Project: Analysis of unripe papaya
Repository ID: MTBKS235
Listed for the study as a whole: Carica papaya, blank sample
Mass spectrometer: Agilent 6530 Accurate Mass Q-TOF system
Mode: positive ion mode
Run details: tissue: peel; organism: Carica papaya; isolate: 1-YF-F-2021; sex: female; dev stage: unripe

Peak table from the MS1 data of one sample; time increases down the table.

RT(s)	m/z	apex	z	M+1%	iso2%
2204	616.464	1.6e3	-	-	-
2204	163.132	1.3e3	-	-	-
2204	468.387	1.2e3	-	-	-
2205	391.336	1.7e3	-	-	-
2205	668.617	1.3e3	-	-	-
2205	336.310	1.3e3	-	-	-
2206	391.281	1.6e3	-	-	-
2206	616.458	1.4e3	-	-	-
2207	748.042	1.5e3	-	-	-
2207	347.315	1.8e3	-	-	-
2208	403.233	1.5e3	-	-	-
2208	352.305	1.8e3	-	-	-
2210	328.320	1.4e3	-	-	-
2210	409.201	1.3e3	-	-	-
2210	369.426	1.3e3	-	-	-
2210	391.286	2.1e3	-	-	-
2210	347.312	1.2e3	-	-	-
2210	408.308	1.8e3	-	-	-
2210	246.243	1.6e3	-	-	-
2211	141.113	1.3e3	-	-	-
2212	239.129	2.3e3	-	-	-
2212	488.393	1.4e3	-	-	-
2212	408.310	2.0e3	-	-	-
2213	504.388	1.3e3	-	-	-
2214	473.303	1.9e3	-	-	-
2214	399.325	1.3e3	-	-	-
2214	142.099	1.3e3	-	-	-
2214	457.329	2.7e3	1	41	-
2214	436.349	2.0e3	-	-	-
2214	246.242	1.4e3	-	-	-
2216	274.274	2.3e3	-	-	-
2216	424.357	1.4e3	-	-	-
2216	424.282	1.4e3	-	-	-
2217	391.290	1.9e3	-	-	-
2218	486.388	2.0e3	-	-	-
2219	352.305	1.9e3	-	-	-
2219	239.128	1.8e3	-	-	-
2219	660.487	1.3e3	-	-	-
2220	141.113	1.3e3	-	-	-
2220	193.145	2.0e3	-	-	-
2220	748.037	1.8e3	-	-	-
2220	369.428	1.5e3	-	-	-
2220	408.362	1.4e3	-	-	-
2222	391.284	1.7e3	-	-	-
2222	694.142	2.3e3	-	-	-
2223	506.372	1.3e3	-	-	-
2224	239.131	1.6e3	-	-	-
2225	924.014	2.3e3	-	-	-
2225	218.211	2.0e3	-	-	-
2225	158.965	1.7e3	-	-	-
2226	419.314	1.8e3	-	-	-
2226	488.391	1.2e3	-	-	-
2226	452.389	1.4e3	-	-	-
2228	424.282	1.4e3	-	-	-
2229	368.424	3.0e3	-	-	-
2229	427.376	2.2e3	-	-	-
2229	103.955	1.2e3	-	-	-
2229	163.075	2.2e3	-	-	-
2229	924.014	2.1e3	-	-	-
2230	424.363	1.4e3	-	-	-
2230	419.317	2.7e3	-	-	-
2231	588.410	1.3e3	-	-	-
2232	391.285	2.3e3	-	-	-
2232	158.081	1.2e3	-	-	-
2233	158.963	1.5e3	-	-	-
2234	572.436	1.9e3	-	-	-
2234	488.393	1.4e3	-	-	-
2235	149.022	1.2e3	-	-	-
2236	226.177	1.4e3	-	-	-
2236	460.360	1.3e3	-	-	-
2236	403.233	1.5e3	-	-	-
2237	246.241	1.3e3	-	-	-
2237	427.376	2.3e3	1	34	-
2239	408.308	2.2e3	-	-	-
2240	460.363	1.5e3	-	-	-
2242	424.281	1.3e3	-	-	-
2243	239.129	2.3e3	-	-	-
2245	419.315	1.5e3	-	-	-
2245	246.244	1.3e3	-	-	-
2246	218.211	2.0e3	-	-	-
2246	408.310	2.4e3	-	-	-
2247	274.273	2.5e3	-	-	-
2247	694.141	2.1e3	-	-	-
2247	748.038	1.9e3	-	-	-
2247	518.402	2.6e3	-	-	-
2248	368.424	2.3e3	-	-	-
2248	518.405	2.6e3	-	-	-
2248	403.231	1.2e3	-	-	-
2248	352.309	1.6e3	-	-	-
2249	484.384	2.8e3	-	-	-
2249	239.127	1.8e3	-	-	-
2249	427.381	1.6e3	-	-	-
2249	694.141	2.0e3	-	-	-
2250	142.097	1.2e3	-	-	-
2251	424.359	1.3e3	-	-	-
2252	748.031	1.5e3	-	-	-
2252	424.282	1.6e3	-	-	-
2252	246.244	1.3e3	-	-	-
2254	419.321	1.2e3	-	-	-
2254	460.363	1.5e3	-	-	-
2256	218.211	1.9e3	-	-	-
2257	424.357	1.4e3	-	-	-
2258	158.964	1.5e3	-	-	-
2258	239.130	1.5e3	-	-	-
2258	246.241	1.3e3	-	-	-
2261	228.193	1.3e3	-	-	-
2263	440.357	2.6e3	-	-	-
2263	924.014	2.3e3	-	-	-
2263	391.288	1.6e3	-	-	-
2264	528.410	2.1e3	-	-	-
2264	352.305	1.8e3	-	-	-
2264	228.192	1.3e3	-	-	-
2265	239.129	2.0e3	-	-	-
2265	228.196	1.4e3	-	-	-
2266	694.142	1.8e3	-	-	-
2267	408.310	2.2e3	-	-	-
2269	748.038	1.8e3	-	-	-
2270	284.295	1.6e3	-	-	-
2270	163.075	2.3e3	-	-	-
2270	393.204	1.4e3	-	-	-
2271	368.423	1.6e3	-	-	-
2271	239.131	1.9e3	-	-	-
2271	274.273	1.9e3	-	-	-
2271	424.357	1.3e3	-	-	-
2272	239.127	1.9e3	-	-	-
2273	656.508	1.9e3	1	44	-
2274	748.036	1.6e3	-	-	-
2274	391.282	1.7e3	-	-	-
2276	239.129	1.5e3	-	-	-
2277	115.086	2.2e3	-	-	-
2278	408.312	2.0e3	-	-	-
2279	226.179	1.3e3	-	-	-
2279	239.131	1.7e3	-	-	-
2279	424.358	1.3e3	-	-	-
2280	246.241	1.5e3	-	-	-
2281	391.284	1.8e3	-	-	-
2281	408.312	1.9e3	-	-	-
2282	352.305	1.8e3	-	-	-
2282	572.434	2.3e3	-	-	-
2282	572.437	1.8e3	-	-	-
2284	748.037	1.7e3	-	-	-
2284	419.311	1.3e3	-	-	-
2285	115.088	1.6e3	-	-	-
2285	103.955	1.3e3	-	-	-
2286	239.130	1.7e3	-	-	-
2286	274.275	1.7e3	-	-	-
2287	142.097	1.3e3	-	-	-
2288	218.210	2.0e3	-	-	-
2288	408.307	2.1e3	-	-	-
2289	158.963	1.7e3	-	-	-
2289	246.241	1.3e3	-	-	-
2289	506.367	1.4e3	-	-	-
2290	274.272	1.7e3	-	-	-
2290	694.135	2.1e3	-	-	-
2291	484.384	2.4e3	-	-	-
2291	419.318	1.3e3	-	-	-
2291	616.458	2.1e3	-	-	-
2292	417.334	1.5e3	-	-	-
2292	239.129	1.6e3	-	-	-
2292	424.281	1.3e3	-	-	-
2294	408.313	1.7e3	-	-	-
2294	417.338	1.6e3	-	-	-
2294	246.241	1.5e3	-	-	-
2294	341.304	1.4e3	-	-	-
2295	417.335	2.0e3	-	-	-
2296	399.325	1.6e3	-	-	-
2297	239.126	1.4e3	-	-	-
2298	163.075	1.6e3	-	-	-
2299	391.283	1.8e3	-	-	-
2300	408.309	2.3e3	-	-	-
2300	616.459	1.9e3	1	48	-
2301	228.196	1.5e3	-	-	-
2304	239.129	1.9e3	-	-	-
2304	141.113	1.3e3	-	-	-
2309	163.075	2.0e3	-	-	-
2309	352.308	1.4e3	-	-	-
2310	408.313	2.0e3	-	-	-
2310	424.281	1.5e3	-	-	-
2312	694.141	2.4e3	-	-	-
2312	748.038	1.7e3	-	-	-
2312	141.114	1.4e3	-	-	-
2312	218.211	2.2e3	-	-	-
2312	158.964	1.6e3	-	-	-
2312	391.288	1.5e3	-	-	-
2313	396.331	2.3e3	-	-	-
2314	424.358	1.3e3	-	-	-
2315	528.411	2.0e3	-	-	-
2318	274.273	2.0e3	-	-	-
2318	163.075	1.9e3	-	-	-
2318	246.241	1.5e3	-	-	-
2319	239.129	1.8e3	-	-	-
2319	226.179	1.3e3	-	-	-
2320	488.392	1.6e3	1	41	-
2320	158.963	1.6e3	-	-	-
2320	408.311	1.9e3	-	-	-
2321	424.282	1.3e3	-	-	-
2323	239.128	1.7e3	-	-	-
2324	427.376	2.3e3	1	29	-
2324	616.462	1.4e3	-	-	-
2327	694.140	2.1e3	-	-	-
2328	218.210	2.0e3	-	-	-
2329	239.131	1.5e3	-	-	-
2329	391.283	1.8e3	-	-	-
2331	572.433	2.4e3	-	-	-
2331	142.097	1.4e3	-	-	-
2332	239.127	1.9e3	-	-	-
2332	246.241	1.6e3	-	-	-
2333	924.015	2.1e3	-	-	-
2333	239.132	1.2e3	-	-	-
2335	440.359	2.1e3	-	-	-
2335	368.424	1.3e3	-	-	-
2336	115.086	2.8e3	-	-	-
2337	228.195	1.2e3	-	-	-
2337	616.462	1.3e3	-	-	-
2337	424.357	1.3e3	-	-	-
2337	274.273	1.8e3	-	-	-
2337	408.310	2.3e3	-	-	-
2339	158.965	1.4e3	-	-	-
2340	748.037	1.8e3	-	-	-
2340	218.210	1.6e3	-	-	-
2343	688.502	1.6e3	-	-	-
2343	391.285	1.6e3	-	-	-
2344	408.310	1.8e3	-	-	-
2344	274.273	1.9e3	-	-	-
2344	239.128	1.3e3	-	-	-
2345	396.331	2.4e3	-	-	-
2347	408.313	1.6e3	-	-	-
2347	616.462	1.6e3	-	-	-
2348	440.357	2.4e3	-	-	-
2348	528.410	2.2e3	-	-	-
2349	141.113	1.3e3	-	-	-
2350	158.964	1.5e3	-	-	-
2353	130.159	1.9e3	-	-	-
2353	694.140	2.1e3	-	-	-
2354	427.377	2.0e3	-	-	-
2355	924.014	2.6e3	-	-	-
2355	246.241	1.7e3	-	-	-
2355	158.963	1.5e3	-	-	-
2355	424.281	1.3e3	-	-	-
2357	352.305	1.7e3	-	-	-
2357	228.195	1.2e3	-	-	-
2359	694.140	2.2e3	1	35	-
2359	748.037	1.8e3	-	-	-
2359	246.242	1.4e3	-	-	-
2360	218.210	1.8e3	-	-	-
2360	274.274	1.8e3	-	-	-
2361	239.128	1.6e3	-	-	-
2362	484.384	2.2e3	-	-	-
2362	352.306	1.6e3	-	-	-
2362	274.272	1.7e3	-	-	-
2364	408.309	2.1e3	-	-	-
2364	427.377	2.6e3	-	-	-
2364	568.476	1.4e3	-	-	-
2367	239.132	1.5e3	-	-	-
2367	424.356	1.2e3	-	-	-
2368	158.963	1.6e3	-	-	-
2369	524.451	1.6e3	-	-	-
2369	246.240	1.3e3	-	-	-
2369	274.274	1.8e3	-	-	-
2369	239.128	1.4e3	-	-	-
2370	502.408	1.5e3	-	-	-
2370	524.448	1.2e3	-	-	-
2371	924.014	2.2e3	-	-	-
2373	218.210	1.7e3	-	-	-
2373	239.128	1.7e3	-	-	-
2373	480.424	1.5e3	-	-	-
2376	408.309	2.1e3	-	-	-
2378	484.387	1.8e3	-	-	-
2378	436.397	1.4e3	-	-	-
2379	396.333	1.8e3	-	-	-
2380	142.098	1.4e3	-	-	-
2380	246.239	1.4e3	-	-	-
2381	424.359	1.2e3	-	-	-
2381	572.435	1.8e3	-	-	-
2381	246.243	1.7e3	-	-	-
2381	424.284	1.5e3	-	-	-
2382	408.310	2.3e3	-	-	-
2387	158.963	2.0e3	-	-	-
2389	616.462	1.7e3	-	-	-
2390	218.210	2.0e3	-	-	-
2390	748.037	1.9e3	-	-	-
2391	246.244	1.2e3	-	-	-
2392	142.098	1.4e3	-	-	-
2397	408.309	2.1e3	-	-	-
2397	274.273	2.1e3	-	-	-
2397	408.313	2.0e3	-	-	-
2398	924.014	2.5e3	-	-	-
2398	694.141	2.1e3	-	-	-
2399	246.242	1.3e3	-	-	-
2399	163.075	1.7e3	-	-	-
2400	352.304	1.9e3	-	-	-
2400	572.436	1.9e3	-	-	-
2401	391.283	2.3e3	-	-	-
2402	158.963	1.5e3	-	-	-
2404	424.282	1.2e3	-	-	-
2405	408.313	1.8e3	-	-	-
2406	239.128	1.5e3	-	-	-
2407	924.014	2.2e3	-	-	-
2407	246.241	1.4e3	-	-	-
2407	694.141	2.3e3	-	-	-
2409	607.291	2.5e3	1	46	-
2410	274.273	2.2e3	-	-	-
2412	424.281	1.4e3	-	-	-
2415	408.309	2.3e3	-	-	-
2415	572.431	1.5e3	-	-	-
2415	230.246	1.2e3	-	-	-
2417	352.304	1.6e3	-	-	-
2418	371.315	1.9e3	-	-	-
2418	600.451	1.4e3	-	-	-
2418	246.242	1.4e3	-	-	-
2419	748.037	1.8e3	-	-	-
2419	572.436	1.7e3	-	-	-
2419	424.280	1.3e3	-	-	-
2419	218.211	2.0e3	-	-	-
2422	396.331	2.3e3	-	-	-
2424	246.242	1.2e3	-	-	-
2425	748.037	1.8e3	-	-	-
2426	408.311	2.2e3	-	-	-
2426	113.132	1.3e3	-	-	-
2427	436.341	1.7e3	-	-	-
2427	694.139	2.0e3	-	-	-
2428	274.273	2.0e3	-	-	-
2428	167.033	1.2e3	-	-	-
2428	279.159	2.1e3	-	-	-
2428	803.541	1.3e3	-	-	-
2429	528.409	1.8e3	-	-	-
2429	429.237	1.4e3	-	-	-
2430	408.309	2.1e3	-	-	-
2430	484.384	2.1e3	-	-	-
2430	352.305	1.5e3	-	-	-
2431	141.113	1.3e3	-	-	-
2431	396.334	1.6e3	-	-	-
2432	924.015	2.3e3	-	-	-
2433	218.208	1.6e3	-	-	-
2434	163.074	1.3e3	-	-	-
2435	239.128	1.3e3	-	-	-
2436	408.308	2.0e3	-	-	-
2436	528.410	1.5e3	-	-	-
2437	694.141	1.9e3	-	-	-
2438	458.417	1.4e3	-	-	-
2439	424.281	1.3e3	-	-	-
2440	429.381	1.4e3	-	-	-
2441	246.241	1.5e3	-	-	-
2441	185.116	2.3e3	-	-	-
2442	218.210	2.0e3	-	-	-
2442	748.033	1.8e3	-	-	-
2442	158.963	1.8e3	-	-	-
2443	429.383	2.0e3	-	-	-
2443	450.363	1.6e3	-	-	-
2443	528.411	2.0e3	-	-	-
2444	572.436	1.7e3	-	-	-
2444	450.366	1.8e3	-	-	-
2445	458.418	1.9e3	-	-	-
2446	924.015	2.2e3	-	-	-
2447	408.308	2.0e3	-	-	-
2448	392.291	1.5e3	-	-	-
2448	246.242	1.4e3	-	-	-
2450	392.286	1.5e3	-	-	-
2450	158.963	1.4e3	-	-	-
2451	472.435	3.0e3	-	-	-
2451	396.335	1.8e3	-	-	-
2451	424.282	1.4e3	-	-	-
2454	408.309	1.9e3	-	-	-
2455	274.273	2.1e3	-	-	-
2455	616.462	1.6e3	-	-	-
2458	694.140	2.3e3	-	-	-
2458	408.311	1.9e3	-	-	-
2459	440.358	2.0e3	-	-	-
2459	500.466	1.3e3	-	-	-
2460	141.113	1.3e3	-	-	-
2461	131.162	2.0e3	-	-	-
2462	102.127	2.6e3	-	-	-
2462	111.091	1.7e3	-	-	-
2463	218.211	2.0e3	-	-	-
2463	246.242	1.4e3	-	-	-
2464	274.273	2.3e3	-	-	-
2464	408.307	2.3e3	-	-	-
2466	97.076	2.0e3	-	-	-
2466	246.241	1.3e3	-	-	-
2467	668.614	1.5e3	-	-	-
2467	408.306	1.7e3	-	-	-
2467	748.036	1.7e3	-	-	-
2469	484.384	1.9e3	-	-	-
2469	141.114	1.3e3	-	-	-
2470	528.410	1.9e3	-	-	-
2470	158.964	1.6e3	-	-	-
2470	246.245	1.2e3	-	-	-
2472	188.200	2.7e3	-	-	-
2472	396.332	1.3e3	-	-	-
2473	284.328	1.6e3	-	-	-
2474	218.210	1.8e3	-	-	-
2474	424.280	1.3e3	-	-	-
2475	274.273	2.2e3	-	-	-
2475	155.129	2.1e3	-	-	-
2476	458.419	1.3e3	-	-	-
2477	396.328	1.4e3	-	-	-
2478	214.252	1.7e3	-	-	-
2480	924.015	2.5e3	-	-	-
2480	413.265	1.4e3	-	-	-
2481	450.362	1.2e3	-	-	-
